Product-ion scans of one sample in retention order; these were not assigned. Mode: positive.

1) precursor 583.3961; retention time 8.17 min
strong (>30%): 583.395
weak (<5%): 558.014 580.386 337.104 371.225

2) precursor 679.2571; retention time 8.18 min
strong (>30%): 365.138 337.107
medium (5-30%): 366.140 338.108
weak (<5%): 677.457 184.076 367.146 677.400

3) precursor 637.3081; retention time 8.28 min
strong (>30%): 581.246 393.088 637.307 582.249 525.183
medium (5-30%): 337.025 526.187 147.117 394.091 469.120 583.253
weak (<5%): 338.029 239.048 295.111

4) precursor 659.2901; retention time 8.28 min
strong (>30%): 659.290
medium (5-30%): 657.457
weak (<5%): 639.320 581.237 583.256 657.349 337.114

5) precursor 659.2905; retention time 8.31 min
strong (>30%): 659.290 657.458
weak (<5%): 136.063

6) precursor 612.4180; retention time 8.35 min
strong (>30%): 612.416
weak (<5%): 610.347 609.446 283.272 610.435 317.169 609.404 417.246 609.345 609.911

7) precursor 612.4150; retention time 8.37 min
strong (>30%): 612.415
weak (<5%): 315.100 609.401 609.912 269.137 283.269 609.344 337.105 610.432 563.379 179.064 389.260

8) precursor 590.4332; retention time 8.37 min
strong (>30%): 587.414 588.415
medium (5-30%): 175.136 337.113 117.090 411.364
weak (<5%): 108.087 533.257 397.227 157.122 87.044 215.124 163.074 180.994

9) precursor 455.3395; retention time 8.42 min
strong (>30%): 455.336
medium (5-30%): 453.334 437.345
weak (<5%): 438.349

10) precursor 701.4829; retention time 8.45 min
strong (>30%): 701.483
medium (5-30%): 184.075
weak (<5%): 337.105 699.503 365.143

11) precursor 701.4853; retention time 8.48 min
strong (>30%): 701.481
medium (5-30%): 184.075 337.103 699.477 698.485
weak (<5%): 699.395

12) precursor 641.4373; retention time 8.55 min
strong (>30%): 641.435
weak (<5%): 305.157 337.108 325.200 639.411 638.414 621.423

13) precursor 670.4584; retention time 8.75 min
strong (>30%): 670.455
medium (5-30%): 667.523 667.409 668.402
weak (<5%): 668.517 667.949 337.104

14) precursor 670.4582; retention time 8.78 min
strong (>30%): 670.457
weak (<5%): 667.411 667.513 668.516 667.452 389.257 668.408 563.378

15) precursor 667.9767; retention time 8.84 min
strong (>30%): 665.496
medium (5-30%): 280.261

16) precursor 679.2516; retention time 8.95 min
strong (>30%): 365.137 337.106
medium (5-30%): 366.140 338.108
weak (<5%): 175.132 367.139 339.113 117.090 677.480

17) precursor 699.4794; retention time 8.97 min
strong (>30%): 184.074 699.476
weak (<5%): 337.106 185.078 124.999

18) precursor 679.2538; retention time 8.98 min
strong (>30%): 365.138 337.105
medium (5-30%): 366.140 338.107 175.133
weak (<5%): 117.092 157.125 87.044 367.138 233.176 137.110 677.417 108.087 115.077

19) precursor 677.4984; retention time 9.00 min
strong (>30%): 365.137 337.106
medium (5-30%): 366.140 117.091 338.108 108.087 175.131
weak (<5%): 115.075 157.124 137.108 233.174 87.044 675.445 674.449

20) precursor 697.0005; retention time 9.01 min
strong (>30%): 337.103 563.380 695.481 133.087 117.091 447.302 679.467 695.429 175.129 184.074 622.429 157.106

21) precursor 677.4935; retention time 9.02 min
strong (>30%): 365.137 337.105
medium (5-30%): 366.139 338.108 117.090 108.085
weak (<5%): 175.132 157.120 87.045 115.078 137.109 233.175 675.444 99.080

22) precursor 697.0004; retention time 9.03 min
strong (>30%): 693.457 694.459 384.324 337.106 184.072 695.472 505.333
medium (5-30%): 447.290 117.092 679.457 115.077 389.253 665.596

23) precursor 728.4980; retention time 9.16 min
strong (>30%): 728.498
medium (5-30%): 726.164 725.830 725.494 184.073 726.504
weak (<5%): 726.844 505.332 233.174 666.481 447.293 337.105 542.492 185.081 726.736

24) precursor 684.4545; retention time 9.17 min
strong (>30%): 684.452 381.384
medium (5-30%): 645.629 366.139 646.635 382.388 115.076 387.246
weak (<5%): 295.010 367.147 339.110 365.128 680.970

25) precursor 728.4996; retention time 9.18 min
strong (>30%): 728.497
medium (5-30%): 725.831 726.163 725.499 184.072
weak (<5%): 726.501 563.371 117.092 679.467 186.123 185.080 725.398 725.723 447.292 389.246 505.349 726.828 233.174 680.468 726.992

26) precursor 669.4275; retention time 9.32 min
strong (>30%): 669.428
medium (5-30%): 667.401 646.422 646.932
weak (<5%): 647.429

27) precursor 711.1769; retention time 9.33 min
strong (>30%): 365.136 108.085 337.106 117.092 709.426 505.334 175.135 366.138 563.380 137.103 445.272
medium (5-30%): 99.082 233.176 280.271 708.492

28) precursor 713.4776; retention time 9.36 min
strong (>30%): 713.478
medium (5-30%): 711.436 175.133 337.105 108.087 621.423 157.120 409.266 690.467 166.125 117.090 563.366 115.075 505.339
weak (<5%): 438.283 313.195 389.254 233.174 603.407

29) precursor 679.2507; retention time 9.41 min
strong (>30%): 365.136 337.106
medium (5-30%): 366.140 677.454 338.112
weak (<5%): 367.143

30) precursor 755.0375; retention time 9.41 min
strong (>30%): 505.334 679.463 175.133 621.410 447.299 563.382 737.476 157.119 669.427 564.373 244.172 448.310 99.083 117.092 186.120

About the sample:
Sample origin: Homo sapiens
Acquired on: maXis
Preparation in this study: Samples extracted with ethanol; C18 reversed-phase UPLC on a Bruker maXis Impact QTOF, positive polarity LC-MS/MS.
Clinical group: healthy late preterm infant
Material: skin swab
Method: C18 RP-UPLC maXis Impact positive mode
